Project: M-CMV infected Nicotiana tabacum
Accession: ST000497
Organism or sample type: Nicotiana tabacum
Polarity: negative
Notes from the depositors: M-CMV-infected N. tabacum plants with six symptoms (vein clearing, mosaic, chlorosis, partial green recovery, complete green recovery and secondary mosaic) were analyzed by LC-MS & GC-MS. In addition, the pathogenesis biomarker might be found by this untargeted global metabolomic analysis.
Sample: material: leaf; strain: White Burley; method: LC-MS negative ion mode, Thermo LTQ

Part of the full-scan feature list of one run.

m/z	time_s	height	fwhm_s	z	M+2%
503.5	306	8.6e2	2	-	-
737.1	306	6.8e2	8	-	-
727.9	306	6.3e2	2	-	-
675.3	306	5.9e2	4	-	-
521.4	306	5.2e2	4	-	-
464.4	306	5.1e2	5	-	-
724.7	306	5.0e2	3	-	-
322.3	307	4.6e3	2	-	-
356.5	307	1.5e3	2	-	-
647.5	307	1.2e3	3	-	-
957.3	307	9.6e2	6	-	-
504.6	307	9.4e2	5	-	-
196.2	307	8.4e2	5	-	-
871.3	307	7.8e2	3	-	-
392.5	307	7.7e2	13	-	-
632.5	307	7.2e2	3	-	-
471.4	307	6.6e2	9	-	-
687.3	307	5.9e2	12	-	-
110.2	307	5.4e2	8	-	-
501.3	307	2.4e3	3	1	-
237.2	307	1.6e3	3	-	-
757.4	307	1.5e3	3	-	-
428.6	307	1.4e3	2	-	-
320.4	307	1.1e3	4	-	-
425.4	307	1.1e3	17	-	-
624.8	307	1.0e3	3	-	-
583.4	307	9.9e2	3	-	-
725.5	307	7.3e2	2	-	-
240.2	307	5.8e2	21	-	-
477.4	307	5.1e2	5	-	-
497.3	308	3.3e3	3	1	-
373.1	308	2.1e3	4	-	-
861.5	308	1.1e3	4	-	-
462.6	308	9.8e2	3	-	-
495.5	308	8.2e2	3	-	-
771.6	308	7.1e2	5	-	-
625.4	308	6.6e2	7	-	-
644.4	308	6.4e2	5	-	-
698.4	308	3.0e3	10	-	-
721.5	308	1.4e3	2	-	-
86.2	308	1.2e3	8	-	-
393.2	308	1.0e3	5	-	-
456.7	308	8.9e2	3	-	-
667.7	308	8.2e2	4	-	-
482.6	308	7.0e2	4	-	-
476.5	308	6.8e2	4	-	-
577.4	308	5.4e2	4	-	-
288.2	309	3.5e3	2	-	-
342.4	309	2.2e3	2	-	-
160.3	309	1.7e3	10	-	-
272.4	309	1.3e3	5	-	-
388.5	309	9.6e2	7	-	-
406.5	309	8.5e2	8	-	-
663.5	309	7.5e2	4	-	-
544.5	309	7.2e2	7	-	-
543.4	309	7.1e2	2	-	-
530.4	309	7.0e2	4	-	-
555.5	309	6.8e2	9	-	-
259.2	309	6.7e2	13	-	-
843.5	309	6.6e2	9	-	-
680.7	309	6.5e2	3	-	-
217.2	309	5.3e2	6	-	-
249.2	309	5.0e3	2	-	-
627.4	309	2.5e3	2	-	-
443.2	309	2.1e3	4	-	-
273.2	309	1.3e3	13	-	-
362.6	309	1.1e3	5	-	-
432.4	309	7.2e2	3	-	-
300.3	309	6.7e2	5	-	-
960.6	309	5.6e2	7	-	-
144.2	310	2.0e3	19	-	-
427.2	310	1.3e3	2	-	-
669.7	310	1.0e3	3	-	-
740.8	310	8.0e2	4	-	-
479.3	310	7.3e2	9	-	-
108.2	310	7.0e2	13	-	-
362.3	310	6.6e2	5	-	-
778.8	310	6.4e2	6	-	-
961.5	310	6.3e2	4	-	-
142.2	310	6.0e2	2	-	-
589.3	310	5.9e2	2	-	-
976.8	310	1.4e3	4	-	-
643.4	310	1.4e3	3	-	-
372.5	310	1.3e3	21	-	-
176.3	310	5.1e2	6	-	-
819.4	311	2.4e3	4	-	-
876.4	311	7.2e2	5	-	-
265.3	311	2.2e3	3	-	-
268.4	311	1.9e3	2	-	-
689.5	311	1.2e3	12	-	-
675.5	311	7.1e2	3	-	-
317.3	312	4.8e3	2	-	-
264.4	312	3.9e3	2	-	-
613.4	312	2.1e3	4	1	-
773.6	312	1.7e3	4	1	-
487.4	312	8.6e2	6	-	-
343.3	312	4.6e3	3	1	-
921.5	312	4.4e3	4	1	-
671.1	312	3.2e3	3	1	-
697.0	312	2.7e3	4	-	-
